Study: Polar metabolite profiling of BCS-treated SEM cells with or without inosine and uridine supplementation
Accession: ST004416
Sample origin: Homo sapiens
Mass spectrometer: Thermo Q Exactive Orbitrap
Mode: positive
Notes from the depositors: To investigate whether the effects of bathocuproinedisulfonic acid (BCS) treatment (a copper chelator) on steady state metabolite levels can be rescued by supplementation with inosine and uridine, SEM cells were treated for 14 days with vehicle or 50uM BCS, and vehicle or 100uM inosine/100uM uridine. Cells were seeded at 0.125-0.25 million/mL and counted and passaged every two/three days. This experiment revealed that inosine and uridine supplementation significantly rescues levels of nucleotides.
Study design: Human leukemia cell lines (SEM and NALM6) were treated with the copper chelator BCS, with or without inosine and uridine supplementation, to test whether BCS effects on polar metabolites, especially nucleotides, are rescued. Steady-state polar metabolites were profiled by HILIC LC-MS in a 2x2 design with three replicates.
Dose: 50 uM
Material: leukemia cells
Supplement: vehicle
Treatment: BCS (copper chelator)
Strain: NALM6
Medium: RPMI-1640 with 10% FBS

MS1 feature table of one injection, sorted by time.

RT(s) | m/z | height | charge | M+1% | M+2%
227 | 146.117 | 1.7e5 | - | - | -
227 | 247.088 | 1.4e5 | - | - | -
227 | 260.076 | 1.2e5 | - | - | -
227 | 394.288 | 9.9e4 | - | - | -
227 | 128.070 | 9.8e4 | - | - | -
227 | 180.175 | 8.8e4 | - | - | -
228 | 137.059 | 2.2e5 | - | - | -
228 | 604.057 | 1.6e5 | - | - | -
228 | 217.082 | 1.4e5 | - | - | -
228 | 168.091 | 1.3e5 | - | - | -
228 | 227.066 | 1.2e5 | - | - | -
228 | 84.620 | 1.2e5 | - | - | -
228 | 720.585 | 1.2e5 | - | - | -
228 | 152.034 | 1.1e5 | - | - | -
228 | 445.176 | 9.0e4 | - | - | -
228 | 722.506 | 7.9e4 | - | - | -
229 | 838.629 | 1.5e5 | - | - | -
229 | 422.337 | 1.4e5 | - | - | -
229 | 207.113 | 1.2e5 | - | - | -
229 | 177.066 | 8.9e4 | - | - | -
230 | 166.079 | 1.8e5 | - | - | -
230 | 420.318 | 1.2e5 | - | - | -
230 | 258.061 | 1.1e5 | - | - | -
230 | 216.196 | 9.8e4 | - | - | -
230 | 403.119 | 8.7e4 | - | - | -
231 | 414.059 | 2.4e5 | - | - | -
231 | 140.079 | 2.1e5 | - | - | -
231 | 116.070 | 1.3e5 | - | - | -
231 | 128.107 | 1.1e5 | - | - | -
231 | 355.122 | 8.8e4 | - | - | -
232 | 126.101 | 9.8e5 | - | - | -
232 | 111.081 | 3.4e5 | - | - | -
232 | 131.049 | 3.4e5 | - | - | -
232 | 158.117 | 3.3e5 | - | - | -
232 | 103.054 | 2.9e5 | - | - | -
232 | 115.069 | 2.4e5 | - | - | -
232 | 337.031 | 2.0e5 | - | - | -
232 | 336.023 | 1.9e5 | - | - | -
232 | 190.086 | 1.6e5 | - | - | -
232 | 537.192 | 1.2e5 | - | - | -
232 | 824.484 | 1.1e5 | - | - | -
232 | 173.056 | 1.0e5 | - | - | -
234 | 83.060 | 5.7e5 | - | - | -
234 | 149.060 | 4.2e5 | - | - | -
234 | 118.065 | 3.6e5 | - | - | -
234 | 572.085 | 2.2e5 | - | - | -
234 | 171.103 | 1.3e5 | - | - | -
234 | 199.116 | 1.2e5 | - | - | -
234 | 192.138 | 9.2e4 | - | - | -
234 | 350.304 | 8.0e4 | - | - | -
235 | 562.058 | 2.6e5 | - | - | -
235 | 150.128 | 2.1e5 | - | - | -
235 | 203.055 | 2.0e5 | - | - | -
235 | 652.411 | 1.5e5 | - | - | -
235 | 830.905 | 1.4e5 | - | - | -
235 | 87.399 | 9.7e4 | - | - | -
235 | 461.207 | 8.4e4 | - | - | -
236 | 270.060 | 5.1e5 | - | - | -
236 | 417.997 | 3.8e5 | - | - | -
236 | 414.236 | 3.2e5 | - | - | -
236 | 129.066 | 1.1e5 | - | - | -
236 | 681.482 | 1.1e5 | - | - | -
236 | 548.504 | 1.0e5 | - | - | -
236 | 310.310 | 1.0e5 | - | - | -
236 | 200.055 | 9.9e4 | - | - | -
236 | 696.436 | 9.4e4 | - | - | -
237 | 124.087 | 1.0e6 | - | - | -
237 | 90.217 | 1.4e5 | - | - | -
237 | 166.093 | 1.3e5 | - | - | -
237 | 256.093 | 1.1e5 | - | - | -
237 | 434.312 | 1.0e5 | - | - | -
237 | 95.060 | 8.9e4 | - | - | -
238 | 174.076 | 2.0e5 | - | - | -
238 | 136.039 | 1.3e5 | - | - | -
238 | 90.547 | 1.2e5 | - | - | -
238 | 175.116 | 1.1e5 | - | - | -
238 | 152.107 | 1.1e5 | - | - | -
238 | 584.858 | 1.0e5 | - | - | -
238 | 174.128 | 1.0e5 | - | - | -
238 | 785.505 | 9.6e4 | - | - | -
238 | 261.130 | 9.1e4 | - | - | -
238 | 196.060 | 8.9e4 | - | - | -
238 | 719.539 | 6.6e4 | - | - | -
239 | 91.054 | 2.1e5 | - | - | -
239 | 158.090 | 1.8e5 | - | - | -
239 | 176.105 | 1.4e5 | - | - | -
239 | 294.115 | 1.1e5 | - | - | -
241 | 83.060 | 5.3e5 | - | - | -
241 | 175.144 | 4.6e5 | - | - | -
241 | 420.318 | 1.1e5 | - | - | -
241 | 577.413 | 9.7e4 | - | - | -
241 | 180.175 | 8.4e4 | - | - | -
242 | 148.060 | 1.0e6 | - | - | -
242 | 254.124 | 3.9e5 | - | - | -
242 | 281.139 | 1.5e5 | - | - | -
242 | 763.992 | 1.5e5 | - | - | -
242 | 810.038 | 1.5e5 | - | - | -
242 | 336.108 | 6.9e4 | - | - | -
244 | 281.033 | 1.6e5 | - | - | -
244 | 745.592 | 1.1e5 | - | - | -
